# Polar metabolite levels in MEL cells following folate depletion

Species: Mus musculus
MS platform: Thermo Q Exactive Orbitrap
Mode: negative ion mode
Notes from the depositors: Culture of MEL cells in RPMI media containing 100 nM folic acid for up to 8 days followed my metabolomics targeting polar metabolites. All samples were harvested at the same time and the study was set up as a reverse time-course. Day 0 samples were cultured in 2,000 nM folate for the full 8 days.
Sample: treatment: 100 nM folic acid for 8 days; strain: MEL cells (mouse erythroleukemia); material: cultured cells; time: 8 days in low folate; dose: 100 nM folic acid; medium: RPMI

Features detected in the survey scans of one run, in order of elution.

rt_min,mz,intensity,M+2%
5.03,373.973,4.2e4,-
5.03,322.025,2.7e4,-
5.06,129.015,5.5e4,-
5.06,215.013,4.7e4,-
5.06,191.011,3.4e4,-
5.06,738.513,3.2e4,-
5.06,172.002,2.8e4,-
5.08,116.983,3.7e4,-
5.10,72.970,7.8e4,-
5.10,135.067,5.6e4,-
5.10,126.056,2.6e4,-
5.13,228.010,2.9e4,-
5.13,168.067,2.6e4,-
5.15,257.240,5.1e4,-
5.15,206.950,3.2e4,-
5.18,122.968,5.1e5,-
5.18,171.068,4.2e5,-
5.18,310.903,4.1e5,-
5.18,109.041,3.8e5,-
5.18,370.870,3.3e5,-
5.18,194.940,2.8e5,-
5.18,175.063,2.7e5,-
5.18,131.036,2.6e5,-
5.18,157.052,2.5e5,-
5.18,159.068,2.5e5,-
5.18,173.958,2.4e5,-
5.18,154.948,2.2e5,-
5.18,120.057,1.9e5,-
5.18,216.089,1.5e5,-
5.18,187.063,1.4e5,-
5.18,123.057,1.4e5,-
5.18,174.955,1.3e5,-
5.18,124.052,1.2e5,-
5.18,201.078,1.1e5,-
5.18,110.036,6.2e4,-
5.18,190.073,6.1e4,-
5.18,151.052,6.1e4,-
5.18,139.052,6.0e4,-
5.18,250.948,6.0e4,-
5.18,204.089,5.7e4,-
5.18,313.005,5.5e4,-
5.18,127.052,5.2e4,-
5.18,182.932,5.1e4,-
5.18,138.988,5.0e4,-
5.18,197.083,4.8e4,-
5.18,92.026,4.5e4,-
5.18,215.094,4.4e4,-
5.18,112.052,3.6e4,-
5.18,307.156,3.5e4,-
5.18,127.040,3.2e4,-
5.20,328.046,1.0e5,-
5.20,107.934,2.8e4,-
5.20,128.971,2.6e4,-
5.23,228.932,6.3e4,-
5.25,145.015,2.6e5,-
5.25,181.051,8.2e4,-
5.25,274.963,4.4e4,-
5.25,154.051,3.4e4,-
5.25,283.982,2.7e4,-
5.27,226.084,2.8e5,-
5.27,91.040,2.2e5,-
5.27,167.932,3.7e4,-
5.27,95.012,3.6e4,-
5.27,248.066,3.3e4,-
5.27,460.332,2.8e4,-
5.27,96.009,2.6e4,-
5.27,139.939,2.5e4,-
5.27,339.328,2.5e4,-
5.30,272.966,1.1e5,-
5.30,291.990,4.8e4,-
5.30,86.025,4.6e4,-
5.30,187.134,2.5e4,-
5.32,235.954,2.5e4,-
5.32,227.166,2.5e4,-
5.35,84.951,3.1e5,-
5.35,289.993,1.2e5,-
5.35,140.048,9.7e4,-
5.35,156.944,6.8e4,-
5.35,273.998,5.3e4,-
5.35,125.901,5.0e4,-
5.35,182.989,3.8e4,-
5.35,193.087,2.5e4,-
5.37,96.978,4.1e5,-
5.37,197.959,5.2e4,-
5.37,297.918,3.0e4,-
5.37,280.904,2.6e4,-
5.37,306.077,2.4e4,-
5.40,274.982,1.6e5,-
5.40,112.041,8.2e4,-
5.40,168.051,6.5e4,-
5.40,127.898,3.3e4,-
5.40,101.036,3.0e4,-
5.40,162.013,3.0e4,-
5.40,241.182,2.5e4,-
5.42,252.995,3.5e4,-
5.42,178.018,3.0e4,-
5.42,330.132,2.8e4,-
5.42,275.003,2.8e4,-
5.42,255.125,2.7e4,-
5.44,130.082,1.7e5,-
